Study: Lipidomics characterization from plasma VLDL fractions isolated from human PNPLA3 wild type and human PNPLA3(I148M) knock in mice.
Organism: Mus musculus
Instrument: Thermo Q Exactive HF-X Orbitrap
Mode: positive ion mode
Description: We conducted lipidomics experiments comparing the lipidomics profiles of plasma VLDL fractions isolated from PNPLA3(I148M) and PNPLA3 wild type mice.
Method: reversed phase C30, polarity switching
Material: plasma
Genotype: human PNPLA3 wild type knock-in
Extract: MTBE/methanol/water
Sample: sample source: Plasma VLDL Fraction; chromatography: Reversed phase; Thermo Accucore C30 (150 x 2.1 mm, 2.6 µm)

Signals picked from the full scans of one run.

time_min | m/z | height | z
25.39 | 331.224 | 3.4e5 | -
25.39 | 335.182 | 3.3e5 | -
25.39 | 338.193 | 3.3e5 | -
25.39 | 250.130 | 3.1e5 | -
25.39 | 266.161 | 3.1e5 | -
25.39 | 393.199 | 3.1e5 | -
25.39 | 340.172 | 3.0e5 | -
25.39 | 205.075 | 3.0e5 | -
25.39 | 347.219 | 3.0e5 | -
25.39 | 335.144 | 2.9e5 | -
25.39 | 322.198 | 2.9e5 | -
25.39 | 423.209 | 2.8e5 | -
25.39 | 469.252 | 2.8e5 | -
25.39 | 437.225 | 2.8e5 | -
25.39 | 232.120 | 2.7e5 | -
25.39 | 342.188 | 2.7e5 | -
25.39 | 377.204 | 2.7e5 | -
25.39 | 349.198 | 2.6e5 | -
25.39 | 367.220 | 2.6e5 | -
25.39 | 265.132 | 2.6e5 | -
25.39 | 307.213 | 2.5e5 | -
25.39 | 333.166 | 2.5e5 | -
25.39 | 373.307 | 2.5e5 | -
25.39 | 387.323 | 2.4e5 | -
25.39 | 363.213 | 2.2e5 | -
25.39 | 391.245 | 2.2e5 | -
25.39 | 329.207 | 2.0e5 | -
25.39 | 257.091 | 1.9e5 | -
25.39 | 264.218 | 1.9e5 | -
25.39 | 365.155 | 1.7e5 | -
25.39 | 355.245 | 1.6e5 | -
25.40 | 305.208 | 4.2e5 | -
25.40 | 333.203 | 4.0e5 | -
25.40 | 228.146 | 3.9e5 | -
25.40 | 409.231 | 3.8e5 | -
25.40 | 365.193 | 3.7e5 | -
25.40 | 233.176 | 3.7e5 | -
25.40 | 352.209 | 3.5e5 | -
25.40 | 240.182 | 3.3e5 | -
25.40 | 319.188 | 3.0e5 | -
25.40 | 345.240 | 2.8e5 | -
25.40 | 266.124 | 2.8e5 | -
25.40 | 264.181 | 2.6e5 | -
25.40 | 309.240 | 2.6e5 | -
25.40 | 366.188 | 2.4e5 | -
25.40 | 217.166 | 2.4e5 | -
25.40 | 366.225 | 2.3e5 | -
25.40 | 423.246 | 2.1e5 | -
25.40 | 317.194 | 2.1e5 | -
25.40 | 393.236 | 2.0e5 | -
25.40 | 299.208 | 1.9e5 | -
25.40 | 465.219 | 1.9e5 | -
25.42 | 210.135 | 3.7e5 | -
25.42 | 305.172 | 3.6e5 | -
25.42 | 230.186 | 3.6e5 | -
25.42 | 263.162 | 3.4e5 | -
25.42 | 251.161 | 3.4e5 | -
25.42 | 213.207 | 3.2e5 | -
25.42 | 266.197 | 3.2e5 | -
25.42 | 321.239 | 3.0e5 | -
25.42 | 289.116 | 2.9e5 | -
25.42 | 273.086 | 2.7e5 | -
25.42 | 421.231 | 2.7e5 | -
25.42 | 341.230 | 2.5e5 | -
25.42 | 269.065 | 2.5e5 | -
25.42 | 334.198 | 2.4e5 | -
25.42 | 302.197 | 2.3e5 | -
25.42 | 257.197 | 2.2e5 | -
25.42 | 268.213 | 2.2e5 | -
25.42 | 317.208 | 2.1e5 | -
25.42 | 224.907 | 2.0e5 | -
25.42 | 362.193 | 1.9e5 | -
25.43 | 273.192 | 3.3e5 | -
25.43 | 412.318 | 3.3e5 | -
25.43 | 325.235 | 3.0e5 | -
25.43 | 281.208 | 2.7e5 | -
25.43 | 327.214 | 2.7e5 | -
25.43 | 305.245 | 2.7e5 | -
25.43 | 202.191 | 2.1e5 | -
25.43 | 339.250 | 1.9e5 | -
25.43 | 315.239 | 1.8e5 | -
25.43 | 204.124 | 1.8e5 | -
25.43 | 275.186 | 1.7e5 | -
25.45 | 403.318 | 3.5e5 | -
25.45 | 307.224 | 3.4e5 | -
25.45 | 324.222 | 2.7e5 | -
25.45 | 251.125 | 1.8e5 | -
25.45 | 365.266 | 1.6e5 | -
25.45 | 294.228 | 1.3e5 | -
25.46 | 234.135 | 2.6e5 | -
25.46 | 220.156 | 2.3e5 | -
25.46 | 311.255 | 1.6e5 | -
25.47 | 333.214 | 2.0e5 | -
25.47 | 319.172 | 1.4e5 | -
25.47 | 305.234 | 1.4e5 | -
25.47 | 212.139 | 1.4e5 | -
25.49 | 201.171 | 2.5e5 | -
25.49 | 254.197 | 2.2e5 | -
25.49 | 321.178 | 2.1e5 | -
25.49 | 290.234 | 1.3e5 | -
